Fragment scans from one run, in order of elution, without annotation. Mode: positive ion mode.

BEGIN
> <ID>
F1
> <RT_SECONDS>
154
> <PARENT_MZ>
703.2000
M/Z  I(rel) (%)
162.055  100.0
163.058  19.7
187.116  10.0
190.045  29.7
203.098  10.3
215.023  10.7
249.033  12.8
270.075  11.7
316.090  17.2
365.097  20.0
365.135  53.8
375.056  17.2
379.099  10.3
389.045  16.2
391.073  14.1
407.060  23.4
523.536  12.1
540.037  10.0
644.010  38.3
666.154  16.9
667.169  13.1
703.193  12.1
END

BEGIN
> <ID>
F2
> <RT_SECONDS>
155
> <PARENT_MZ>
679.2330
M/Z  I(rel) (%)
243.096  3.2
337.104  66.9
338.065  3.0
338.109  7.9
365.136  100.0
366.137  20.9
END

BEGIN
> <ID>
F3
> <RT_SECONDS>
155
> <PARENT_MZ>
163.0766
M/Z  I(rel) (%)
105.034  100.0
105.101  6.0
107.040  8.0
114.018  10.6
115.057  4.9
128.998  7.2
139.043  8.6
141.034  8.6
143.996  4.9
158.041  6.3
163.076  94.2
END

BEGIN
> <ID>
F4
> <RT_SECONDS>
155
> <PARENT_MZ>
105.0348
M/Z  I(rel) (%)
95.050  22.6
101.529  11.1
105.033  100.0
END

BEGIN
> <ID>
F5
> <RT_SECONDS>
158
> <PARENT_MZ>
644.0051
M/Z  I(rel) (%)
147.041  7.9
149.059  65.9
150.069  8.2
163.043  11.1
181.051  7.6
282.075  9.0
291.045  8.2
303.007  9.6
340.984  7.6
365.132  11.1
374.140  7.9
392.122  8.2
393.968  13.4
423.853  9.0
429.103  9.3
430.130  8.2
507.252  10.2
602.025  23.9
622.023  10.5
641.027  29.7
641.507  7.9
644.013  100.0
END

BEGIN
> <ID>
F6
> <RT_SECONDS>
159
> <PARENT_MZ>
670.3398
M/Z  I(rel) (%)
138.052  6.7
149.061  6.7
163.076  5.2
168.061  8.0
186.076  5.0
204.089  28.0
216.225  5.2
277.010  4.6
315.129  5.2
337.100  8.0
343.152  4.7
353.083  11.4
355.277  4.7
373.974  4.5
485.070  4.6
540.011  5.9
545.298  5.4
603.439  4.7
621.970  11.0
622.028  100.0
623.029  18.0
650.318  5.0
END

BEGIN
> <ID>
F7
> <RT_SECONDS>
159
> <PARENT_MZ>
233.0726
M/Z  I(rel) (%)
105.033  26.4
110.085  8.5
113.961  10.5
132.974  5.8
160.997  11.9
171.100  6.8
176.933  7.8
178.131  10.8
178.998  10.2
184.911  9.2
187.896  8.1
189.043  7.1
189.983  10.5
190.949  6.1
197.008  9.5
209.060  7.8
213.215  6.4
213.839  8.8
214.071  6.8
214.988  6.1
215.028  7.1
233.076  100.0
END

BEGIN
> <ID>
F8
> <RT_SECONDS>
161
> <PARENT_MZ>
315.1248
M/Z  I(rel) (%)
105.034  11.3
149.059  100.0
150.063  11.8
END

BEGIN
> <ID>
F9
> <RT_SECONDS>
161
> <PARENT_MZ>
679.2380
M/Z  I(rel) (%)
337.105  63.7
338.110  10.3
339.108  3.0
365.135  100.0
366.134  22.8
367.146  8.7
END

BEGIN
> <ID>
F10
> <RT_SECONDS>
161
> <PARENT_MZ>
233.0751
M/Z  I(rel) (%)
77.040  6.9
118.942  5.7
143.070  7.2
160.989  12.4
179.004  5.2
186.998  8.0
192.027  7.5
209.069  8.3
215.024  11.5
216.101  10.3
229.929  5.2
231.180  5.5
233.077  100.0
END

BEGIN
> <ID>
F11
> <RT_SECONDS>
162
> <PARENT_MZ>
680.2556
M/Z  I(rel) (%)
337.104  51.6
338.106  7.9
339.111  2.6
365.135  100.0
366.139  29.0
367.142  3.0
END

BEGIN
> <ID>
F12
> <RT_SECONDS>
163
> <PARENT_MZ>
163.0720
M/Z  I(rel) (%)
87.046  7.7
93.070  6.0
105.014  11.8
105.033  73.2
106.037  16.1
124.073  8.0
139.976  9.2
140.972  5.3
141.980  7.2
163.074  100.0
END

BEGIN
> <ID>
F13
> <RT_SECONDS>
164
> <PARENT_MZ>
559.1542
M/Z  I(rel) (%)
109.028  8.2
110.031  9.0
144.045  11.5
145.047  6.7
147.118  5.6
162.054  100.0
163.057  7.5
190.051  20.0
193.100  6.1
208.061  43.3
283.107  6.4
316.084  6.4
334.092  45.6
337.098  11.3
352.101  12.6
353.077  6.4
353.111  5.7
353.155  6.1
374.077  6.1
388.033  6.2
543.204  5.9
559.151  34.6
END

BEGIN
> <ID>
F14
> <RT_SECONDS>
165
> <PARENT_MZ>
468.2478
M/Z  I(rel) (%)
101.071  9.2
117.030  11.1
145.023  12.7
147.046  16.8
148.050  7.4
177.056  34.3
178.057  7.4
183.111  9.0
190.060  6.9
201.046  12.4
203.117  7.8
204.100  13.4
234.109  19.3
260.159  13.1
275.177  14.5
292.201  18.0
298.959  7.8
322.203  8.5
348.208  9.9
429.477  8.1
445.104  9.0
468.252  100.0
END

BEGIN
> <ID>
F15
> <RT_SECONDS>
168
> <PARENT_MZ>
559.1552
M/Z  I(rel) (%)
81.033  3.7
85.024  4.3
162.054  100.0
163.058  9.4
189.088  4.6
190.051  19.6
191.053  4.5
198.946  5.2
208.063  23.6
209.061  4.3
252.071  3.7
262.068  3.7
316.091  8.3
318.654  4.6
334.090  14.8
335.101  9.2
337.105  4.3
337.273  5.0
352.103  18.4
412.096  4.6
429.177  3.7
495.153  3.9
END

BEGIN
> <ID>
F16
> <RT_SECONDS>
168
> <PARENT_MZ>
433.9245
M/Z  I(rel) (%)
119.051  12.0
126.055  9.9
140.988  5.7
145.030  8.9
147.043  100.0
156.077  11.2
183.146  20.3
201.008  5.7
203.118  6.1
204.102  70.0
207.067  6.4
211.144  6.5
221.087  7.7
274.187  10.7
275.174  15.3
292.201  42.8
382.019  6.1
396.222  9.6
419.194  9.7
421.205  10.2
431.241  9.1
433.929  11.2
END

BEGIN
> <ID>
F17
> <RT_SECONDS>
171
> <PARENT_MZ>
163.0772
M/Z  I(rel) (%)
77.040  6.1
84.958  7.4
104.897  10.8
105.034  37.8
128.022  8.7
138.989  6.6
139.980  6.1
140.010  6.3
144.990  9.5
149.972  6.6
159.015  6.1
163.077  100.0
END

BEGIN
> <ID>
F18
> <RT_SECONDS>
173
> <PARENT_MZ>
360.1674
M/Z  I(rel) (%)
105.034  19.2
149.055  3.8
161.095  2.5
163.075  100.0
164.080  12.4
172.994  4.3
183.009  3.0
193.014  3.4
197.005  2.9
197.094  2.5
240.099  3.0
244.114  3.9
245.940  2.9
252.901  4.6
286.199  4.1
289.091  3.1
290.931  3.3
293.141  3.3
334.959  3.0
348.948  2.8
349.002  3.8
351.667  6.2
END

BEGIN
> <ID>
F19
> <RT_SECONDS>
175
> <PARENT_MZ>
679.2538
M/Z  I(rel) (%)
337.042  3.2
337.103  51.9
338.106  9.5
365.135  100.0
366.138  18.4
367.136  2.4
END

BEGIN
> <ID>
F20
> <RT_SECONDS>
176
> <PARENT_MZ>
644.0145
M/Z  I(rel) (%)
149.061  57.7
197.011  6.0
202.119  6.9
213.960  6.7
232.019  6.2
254.055  6.7
259.030  6.0
281.169  9.0
302.107  7.5
312.172  9.9
315.116  9.7
316.140  10.7
331.024  7.5
334.103  7.3
369.195  6.9
456.980  6.4
477.985  8.8
587.234  6.7
602.022  15.0
622.026  10.7
640.994  13.5
644.010  100.0
END

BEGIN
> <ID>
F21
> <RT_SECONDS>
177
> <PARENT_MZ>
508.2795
M/Z  I(rel) (%)
91.056  7.8
97.030  4.8
142.122  30.9
143.125  6.6
145.032  4.7
147.041  14.6
161.047  5.2
162.060  5.9
204.099  20.7
275.175  10.1
284.069  4.4
334.099  5.4
338.127  5.0
344.228  5.4
362.249  16.0
363.250  7.2
456.806  5.1
463.149  5.5
480.054  5.0
494.008  8.7
504.290  4.4
508.283  100.0
END

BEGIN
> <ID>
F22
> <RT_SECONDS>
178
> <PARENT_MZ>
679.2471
M/Z  I(rel) (%)
337.104  41.2
338.108  9.3
339.112  2.5
365.134  100.0
366.138  19.6
367.138  3.7
END

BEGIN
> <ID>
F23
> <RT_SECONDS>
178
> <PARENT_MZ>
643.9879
M/Z  I(rel) (%)
105.033  41.5
139.071  30.8
149.057  96.8
197.013  29.8
240.050  28.7
243.996  34.0
288.142  37.2
300.042  33.0
315.129  37.2
318.097  34.0
332.946  31.9
337.100  77.7
365.129  40.4
406.094  36.2
409.246  34.0
533.133  30.8
535.778  29.8
559.663  36.2
582.066  38.3
602.021  73.4
641.008  100.0
641.495  43.6
END

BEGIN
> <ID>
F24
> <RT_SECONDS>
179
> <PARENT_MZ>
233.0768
M/Z  I(rel) (%)
105.033  33.8
106.035  9.3
145.098  6.3
149.081  6.3
154.967  9.3
181.040  4.2
185.027  5.8
186.046  7.2
197.015  7.5
200.057  6.8
215.023  3.7
215.120  7.2
233.077  100.0
END

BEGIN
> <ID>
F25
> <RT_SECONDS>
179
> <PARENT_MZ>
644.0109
M/Z  I(rel) (%)
97.033  8.7
149.056  33.7
150.066  9.4
212.129  7.3
215.172  7.5
327.155  7.5
337.103  16.9
350.011  8.9
398.716  8.0
424.665  7.5
430.335  7.3
436.858  8.4
526.330  7.5
546.253  8.0
567.454  8.0
577.051  8.0
602.024  31.6
630.137  8.2
640.946  10.5
641.017  17.1
642.009  8.2
644.014  100.0
END

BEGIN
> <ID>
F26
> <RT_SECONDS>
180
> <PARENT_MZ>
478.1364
M/Z  I(rel) (%)
131.035  4.7
167.049  5.3
201.022  6.3
214.007  6.0
215.024  6.5
227.017  5.3
228.101  17.8
235.149  8.4
256.095  21.3
257.097  15.1
258.109  5.9
284.085  15.0
302.102  100.0
302.169  5.6
303.103  21.6
308.963  6.0
337.823  5.4
389.717  5.0
395.176  5.0
407.051  9.7
475.173  8.2
478.131  25.3
END

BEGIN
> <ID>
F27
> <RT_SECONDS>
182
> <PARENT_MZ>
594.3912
M/Z  I(rel) (%)
178.126  7.6
207.060  6.9
208.066  7.6
215.024  11.1
216.980  7.4
230.954  7.4
255.072  8.3
301.100  7.9
337.103  14.8
365.139  8.6
387.051  7.4
422.121  7.2
455.118  7.6
509.684  7.2
510.176  6.9
511.136  7.4
511.211  6.9
576.289  8.1
576.391  100.0
577.392  41.2
578.409  12.5
590.837  8.1
END

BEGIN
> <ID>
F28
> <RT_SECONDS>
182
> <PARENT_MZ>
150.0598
M/Z  I(rel) (%)
77.040  4.3
80.995  5.9
83.086  4.4
94.064  3.0
95.053  4.1
105.035  100.0
106.011  4.4
106.037  3.5
107.033  5.6
123.091  3.9
126.973  3.5
132.003  5.2
146.031  3.3
150.062  49.4
END

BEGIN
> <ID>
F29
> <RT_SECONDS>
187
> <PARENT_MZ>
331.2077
M/Z  I(rel) (%)
105.032  6.7
149.059  100.0
150.062  10.9
315.125  2.1
331.208  15.5
END

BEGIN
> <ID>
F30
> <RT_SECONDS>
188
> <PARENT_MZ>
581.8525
M/Z  I(rel) (%)
183.151  13.3
209.020  10.6
211.137  14.0
215.128  12.3
228.067  21.5
229.145  12.3
267.118  13.0
267.153  22.2
307.192  10.9
324.201  10.9
337.107  32.4
377.069  12.6
392.230  11.6
403.245  11.6
409.241  23.2
410.248  11.3
431.235  15.7
477.799  12.3
516.333  10.6
544.326  14.3
550.718  14.7
581.860  100.0
END

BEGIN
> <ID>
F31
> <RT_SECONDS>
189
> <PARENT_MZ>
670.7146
M/Z  I(rel) (%)
136.118  8.3
153.108  10.6
156.071  8.3
177.052  9.5
273.022  8.0
277.062  8.0
325.144  9.7
334.091  8.0
353.956  10.9
393.970  11.7
437.043  8.9
475.981  12.9
481.871  8.3
497.775  8.6
537.646  9.2
620.358  8.3
622.026  100.0
623.033  33.5
631.207  13.5
662.688  8.0
667.173  9.2
668.695  8.0
END

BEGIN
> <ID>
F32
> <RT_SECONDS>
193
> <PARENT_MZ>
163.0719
M/Z  I(rel) (%)
82.063  6.1
105.032  68.0
106.039  8.0
123.047  11.2
128.045  8.7
146.022  9.3
146.061  12.5
148.056  9.6
150.037  9.3
159.069  8.0
163.074  100.0
END

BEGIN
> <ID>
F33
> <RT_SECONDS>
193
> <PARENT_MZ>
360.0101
M/Z  I(rel) (%)
105.033  36.0
135.089  3.8
156.070  5.1
163.076  100.0
164.018  6.0
164.082  17.5
180.002  4.3
184.078  5.0
213.054  4.0
255.113  4.3
264.141  5.1
271.942  4.6
279.767  5.0
299.074  3.8
323.915  6.0
327.995  4.3
331.964  3.6
338.995  4.8
339.218  3.6
343.162  3.8
345.273  4.1
352.924  3.8
END

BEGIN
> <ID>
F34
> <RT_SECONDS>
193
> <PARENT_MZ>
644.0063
M/Z  I(rel) (%)
86.098  5.2
105.867  5.4
128.063  6.5
149.060  16.1
245.967  4.5
249.037  5.8
269.931  6.3
280.093  4.9
282.080  6.6
295.139  7.7
315.117  17.0
337.104  6.5
421.850  5.4
455.977  6.8
602.021  19.8
619.961  5.2
622.016  5.4
641.005  17.0
641.132  4.7
641.388  7.2
641.933  4.7
644.013  100.0
END

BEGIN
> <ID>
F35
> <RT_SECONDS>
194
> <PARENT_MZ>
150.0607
M/Z  I(rel) (%)
105.033  100.0
106.033  13.2
107.082  6.5
112.926  8.0
119.016  7.8
122.021  11.1
132.026  7.8
139.030  8.3
150.062  77.9
END

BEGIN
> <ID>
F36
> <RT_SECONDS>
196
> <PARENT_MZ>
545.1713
M/Z  I(rel) (%)
128.046  7.4
149.046  7.4
153.158  8.5
177.054  13.8
233.083  10.3
243.167  7.4
272.222  7.2
279.110  7.7
323.102  21.5
326.084  8.0
337.103  100.0
338.104  19.4
339.937  12.2
369.143  24.9
370.156  13.0
372.089  7.7
417.152  7.7
468.003  7.7
498.893  7.7
499.127  10.6
513.519  8.5
524.498  9.3
END

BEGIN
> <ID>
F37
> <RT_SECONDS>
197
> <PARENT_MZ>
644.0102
M/Z  I(rel) (%)
146.060  7.8
147.041  6.4
149.059  24.6
196.800  5.5
206.984  5.7
207.064  8.9
246.920  5.5
293.078  7.5
302.120  5.7
334.122  5.5
337.100  10.6
362.070  5.8
365.135  6.2
414.243  7.5
496.249  6.6
602.022  12.0
622.023  5.8
632.883  5.8
641.004  14.4
641.505  15.1
642.333  7.3
644.009  100.0
END

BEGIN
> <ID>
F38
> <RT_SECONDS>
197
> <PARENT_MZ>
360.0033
M/Z  I(rel) (%)
98.050  6.7
105.034  19.4
149.060  6.4
157.106  8.2
163.075  100.0
164.086  6.7
169.101  5.3
180.144  5.6
197.012  6.4
199.115  5.4
202.013  5.3
244.017  5.6
273.197  17.6
274.204  6.4
291.208  7.2
299.081  5.7
301.119  6.9
314.305  6.1
323.224  7.4
336.242  5.4
344.272  13.5
345.257  10.5
END

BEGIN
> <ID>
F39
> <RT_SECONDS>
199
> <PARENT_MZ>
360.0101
M/Z  I(rel) (%)
105.025  6.0
119.084  6.6
129.135  4.3
147.118  7.3
163.074  100.0
164.084  11.1
168.097  4.9
193.064  4.0
210.925  5.5
239.087  4.3
244.265  4.3
246.142  5.1
255.110  5.8
261.994  4.1
265.111  4.5
273.201  6.3
281.981  5.5
291.199  6.7
294.964  4.3
344.270  7.7
345.246  8.5
345.274  9.3
END

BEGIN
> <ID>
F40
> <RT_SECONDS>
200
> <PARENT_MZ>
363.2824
M/Z  I(rel) (%)
105.039  3.7
112.114  5.5
138.093  5.1
139.100  4.8
147.116  4.3
163.077  10.8
164.078  9.8
189.128  7.2
216.139  7.0
233.174  3.5
273.201  9.7
274.181  5.0
276.004  3.7
287.215  4.0
297.127  3.5
303.956  3.1
321.183  3.1
339.000  3.1
344.272  18.5
345.253  7.2
346.260  3.3
363.284  100.0
END

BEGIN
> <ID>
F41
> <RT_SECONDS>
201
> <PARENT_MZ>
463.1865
M/Z  I(rel) (%)
147.120  5.1
149.063  5.7
179.102  6.0
192.914  6.2
193.141  6.2
205.036  6.4
206.184  6.4
210.019  5.3
217.113  5.1
243.032  8.2
255.055  7.9
262.960  6.0
263.101  6.2
266.168  5.7
271.053  7.3
326.897  5.5
355.998  7.5
360.030  5.1
369.175  10.2
420.501  7.9
443.065  6.4
463.185  100.0
END

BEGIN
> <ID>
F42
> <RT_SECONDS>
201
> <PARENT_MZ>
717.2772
M/Z  I(rel) (%)
159.005  8.0
208.066  7.7
215.032  8.7
226.830  9.7
240.078  11.3
251.087  8.3
252.948  9.7
285.069  8.7
287.155  13.0
292.987  8.7
341.198  9.0
379.151  8.3
403.163  100.0
404.168  32.3
433.237  9.3
440.657  16.7
521.957  8.0
543.636  10.0
618.004  8.7
622.042  15.0
623.038  13.0
689.545  11.3
END

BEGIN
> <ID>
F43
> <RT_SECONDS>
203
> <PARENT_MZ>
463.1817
M/Z  I(rel) (%)
133.057  10.4
161.110  7.8
182.971  7.2
197.014  8.1
217.105  9.8
220.087  11.4
222.037  10.1
247.065  7.8
255.070  7.5
269.945  7.2
279.159  9.4
290.132  7.2
295.203  7.5
321.063  8.8
337.100  9.8
349.199  10.1
361.170  7.2
362.982  8.5
378.693  8.1
423.147  7.8
448.159  14.7
463.183  100.0
END

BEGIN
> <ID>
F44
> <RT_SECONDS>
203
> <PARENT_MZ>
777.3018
M/Z  I(rel) (%)
156.019  7.3
177.065  11.9
240.091  7.3
271.024  7.3
308.088  7.3
332.967  8.7
425.100  7.3
433.178  8.1
437.108  10.8
441.065  7.6
443.139  7.9
445.135  8.1
457.350  7.9
463.182  100.0
464.182  33.3
477.216  8.1
511.890  7.3
537.085  7.6
540.903  10.0
616.979  7.6
622.026  8.4
630.307  8.1
END

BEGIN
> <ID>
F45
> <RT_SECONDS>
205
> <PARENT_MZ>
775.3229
M/Z  I(rel) (%)
151.039  6.4
154.047  6.1
163.059  6.4
177.052  14.0
203.104  6.1
217.018  7.7
241.042  7.9
263.941  6.9
274.913  8.7
299.138  6.4
352.054  7.4
355.058  6.4
388.158  7.9
409.051  9.7
433.068  6.4
433.172  100.0
434.177  18.1
463.186  9.2
622.033  28.1
673.872  6.4
754.027  7.9
773.389  6.4
END

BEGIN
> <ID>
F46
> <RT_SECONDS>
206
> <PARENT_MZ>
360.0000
M/Z  I(rel) (%)
99.055  5.9
105.034  12.7
127.031  3.8
131.074  4.1
149.059  6.6
163.043  3.4
163.077  100.0
164.078  8.1
179.007  5.0
190.034  3.3
198.965  3.6
217.062  3.4
266.943  3.6
286.155  4.1
297.113  3.8
297.994  3.8
309.933  3.9
313.202  3.9
315.124  5.0
338.011  4.2
338.220  4.1
343.036  3.9
END

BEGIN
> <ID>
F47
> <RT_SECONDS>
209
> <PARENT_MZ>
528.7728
M/Z  I(rel) (%)
85.029  2.6
97.064  2.3
127.043  2.3
133.048  2.5
145.044  1.9
147.041  2.1
163.061  5.1
174.789  2.2
273.220  2.4
295.102  4.6
363.240  1.9
369.195  2.4
393.118  2.3
399.350  1.8
412.269  2.4
416.352  4.2
457.199  6.8
457.713  3.8
504.722  2.0
519.775  5.2
520.272  2.6
528.772  100.0
END

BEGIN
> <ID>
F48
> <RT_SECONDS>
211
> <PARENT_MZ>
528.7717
M/Z  I(rel) (%)
119.089  4.2
135.115  3.6
143.118  3.8
147.114  3.9
159.108  4.2
161.129  5.5
215.023  3.7
255.210  4.3
260.907  3.3
261.135  3.7
295.101  3.8
318.091  3.7
333.243  3.8
416.355  3.6
424.986  3.7
434.674  3.3
448.246  3.7
457.224  5.4
474.438  4.5
509.074  3.8
520.277  3.8
528.775  100.0
END

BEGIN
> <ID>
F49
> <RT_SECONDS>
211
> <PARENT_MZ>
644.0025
M/Z  I(rel) (%)
137.046  40.3
149.060  91.9
177.031  48.4
180.956  50.0
204.970  46.8
215.019  45.2
308.915  46.8
308.945  48.4
337.102  100.0
366.137  46.8
463.236  51.6
466.485  51.6
497.124  51.6
500.937  51.6
528.195  43.5
579.303  56.5
601.933  43.5
602.031  74.2
626.179  46.8
640.994  74.2
641.347  96.8
641.510  87.1
END

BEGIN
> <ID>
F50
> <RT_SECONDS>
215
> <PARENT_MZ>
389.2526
M/Z  I(rel) (%)
83.085  3.1
83.987  3.5
121.099  3.2
139.081  5.7
155.114  3.7
160.994  2.9
187.005  3.7
192.039  3.0
219.046  3.1
237.053  3.1
255.118  3.0
265.942  3.8
273.112  3.1
289.097  3.5
299.093  3.6
306.997  3.5
349.000  5.5
353.140  3.6
358.191  4.8
378.262  3.6
387.235  23.3
389.250  100.0
END

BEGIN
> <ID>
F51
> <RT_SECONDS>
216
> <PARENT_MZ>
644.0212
M/Z  I(rel) (%)
122.085  8.2
149.060  23.7
177.045  9.8
181.054  10.8
207.066  18.2
215.069  7.7
239.120  7.9
261.061  8.2
276.046  7.7
283.087  9.0
332.160  9.5
334.102  9.5
354.053  7.9
363.040  7.7
415.322  10.6
444.050  9.0
475.138  9.0
542.204  9.8
546.140  7.7
585.742  13.2
641.011  28.0
644.016  100.0
END

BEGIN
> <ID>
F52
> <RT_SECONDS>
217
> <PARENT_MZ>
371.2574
M/Z  I(rel) (%)
145.097  42.9
147.044  52.4
149.059  96.8
160.973  66.7
182.960  47.6
197.140  63.5
200.980  46.0
212.926  76.2
227.177  68.3
247.922  61.9
252.191  74.6
269.998  47.6
282.013  68.3
298.023  66.7
343.106  50.8
348.672  46.0
348.702  61.9
349.001  68.3
353.255  52.4
362.254  73.0
369.013  54.0
369.292  100.0
END

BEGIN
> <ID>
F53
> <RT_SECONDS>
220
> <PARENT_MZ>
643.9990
M/Z  I(rel) (%)
94.064  34.4
123.076  33.3
149.061  76.7
150.063  44.4
160.989  38.9
163.078  40.0
178.129  32.2
189.963  32.2
247.070  40.0
282.086  52.2
315.088  35.6
315.119  47.8
332.147  52.2
334.099  100.0
336.931  44.4
337.100  62.2
522.460  31.1
527.260  50.0
558.234  33.3
602.027  70.0
603.022  60.0
641.016  61.1
END

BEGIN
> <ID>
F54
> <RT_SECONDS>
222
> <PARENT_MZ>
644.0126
M/Z  I(rel) (%)
129.105  7.2
149.059  31.4
161.962  6.2
233.027  6.8
269.949  6.4
271.056  6.2
305.175  8.7
311.098  6.4
331.103  8.5
337.110  9.6
340.821  6.6
400.125  6.8
452.760  6.6
467.357  7.0
498.990  8.3
511.166  7.9
527.018  6.2
554.409  6.6
602.030  9.8
636.232  6.2
637.772  7.6
644.010  100.0
END

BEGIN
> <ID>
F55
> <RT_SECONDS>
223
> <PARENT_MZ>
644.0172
M/Z  I(rel) (%)
149.059  11.5
156.079  6.1
175.036  6.6
175.072  8.0
177.057  6.8
199.144  5.5
227.080  7.0
282.087  7.8
292.171  5.3
319.035  6.6
337.097  24.4
338.102  8.8
371.974  8.4
423.948  7.0
454.035  6.8
484.148  6.1
590.049  5.7
602.024  9.4
606.363  5.7
641.036  7.0
641.522  5.5
644.012  100.0
END

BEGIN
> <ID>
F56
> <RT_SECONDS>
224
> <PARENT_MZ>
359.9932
M/Z  I(rel) (%)
91.057  3.6
105.033  17.7
109.069  4.5
122.992  4.2
129.052  4.4
163.074  100.0
164.077  21.6
179.086  4.7
208.077  4.4
208.940  3.4
211.973  3.6
227.113  5.6
245.061  4.0
249.097  4.2
315.036  7.0
316.091  4.8
325.877  3.4
327.959  3.9
330.114  3.7
332.128  4.5
342.007  4.0
358.187  3.9
END

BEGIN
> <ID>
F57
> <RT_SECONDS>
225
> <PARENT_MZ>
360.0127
M/Z  I(rel) (%)
81.113  8.0
100.037  5.4
105.031  6.0
115.015  5.0
139.076  4.1
143.085  4.1
163.075  100.0
164.064  3.9
164.080  9.0
178.130  4.9
193.043  3.9
200.084  4.1
201.117  4.4
205.013  4.2
219.034  5.2
241.074  3.9
257.120  5.0
297.123  10.1
309.088  3.9
315.135  11.6
338.716  4.4
349.039  6.2
END

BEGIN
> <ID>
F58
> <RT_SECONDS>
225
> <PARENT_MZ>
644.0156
M/Z  I(rel) (%)
91.041  4.7
149.058  25.1
190.091  5.2
204.051  4.4
267.110  4.4
274.933  9.0
315.118  8.7
318.032  4.4
337.108  6.1
382.176  5.5
417.073  5.6
429.090  6.7
462.937  4.9
472.106  4.6
502.207  5.6
535.159  4.7
553.501  5.8
586.255  5.6
602.019  5.9
641.000  12.5
641.516  6.6
644.012  100.0
END

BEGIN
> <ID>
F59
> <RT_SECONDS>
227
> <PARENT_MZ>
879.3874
M/Z  I(rel) (%)
116.073  7.9
145.029  15.3
177.055  100.0
248.125  19.9
285.077  8.9
323.092  48.5
324.095  12.2
337.114  14.0
398.240  9.2
408.107  8.2
420.033  8.7
421.860  11.0
422.166  8.7
439.182  16.6
511.878  7.9
587.248  10.5
615.240  16.6
616.249  19.4
708.627  9.7
784.379  8.7
877.324  10.5
879.380  43.9
END

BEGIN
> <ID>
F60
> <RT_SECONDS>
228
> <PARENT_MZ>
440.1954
M/Z  I(rel) (%)
117.031  7.6
145.030  21.4
149.057  9.5
172.021  5.6
177.054  100.0
202.071  3.9
235.084  4.8
239.156  5.1
243.061  4.6
265.048  4.9
273.139  5.6
278.944  4.1
286.184  4.3
323.088  9.5
324.088  4.3
355.085  5.3
363.153  4.3
394.170  4.6
399.066  7.1
411.195  7.6
420.515  6.7
422.164  4.8
END

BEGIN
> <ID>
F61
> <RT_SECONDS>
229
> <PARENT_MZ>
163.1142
M/Z  I(rel) (%)
77.037  11.7
95.054  7.2
100.938  13.5
105.033  100.0
106.952  10.3
118.943  11.2
134.961  13.5
137.054  12.1
140.030  9.0
149.061  20.2
154.014  17.5
END

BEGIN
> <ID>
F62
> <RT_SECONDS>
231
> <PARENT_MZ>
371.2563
M/Z  I(rel) (%)
120.972  35.1
137.012  32.0
144.999  32.0
179.103  35.1
187.137  30.9
211.148  47.4
223.969  34.0
247.933  37.1
271.930  39.2
273.147  33.0
279.825  33.0
300.955  30.9
307.994  47.4
335.245  37.1
346.008  34.0
348.833  42.3
348.999  35.1
350.010  50.5
353.248  95.9
356.177  39.2
360.012  56.7
371.261  100.0
END

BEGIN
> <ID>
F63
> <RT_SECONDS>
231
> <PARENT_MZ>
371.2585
M/Z  I(rel) (%)
113.093  29.2
145.099  24.8
149.097  25.7
208.014  32.7
216.190  43.4
247.936  52.2
267.803  29.2
271.179  31.9
272.131  27.4
279.731  34.5
317.220  27.4
326.214  28.3
328.938  25.7
329.014  42.5
333.056  28.3
348.730  30.1
353.247  82.3
354.251  86.7
358.014  100.0
360.010  69.0
361.015  38.9
371.255  72.6
END

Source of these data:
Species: Homo sapiens
Acquired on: impact
Method: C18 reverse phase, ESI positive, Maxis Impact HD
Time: day 12
Material: feces
Clinical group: healthy
Extract: ethanol-water (9:1)
Project: Malawi Legume Study
Keywords: Stool, metabolomics
MassIVE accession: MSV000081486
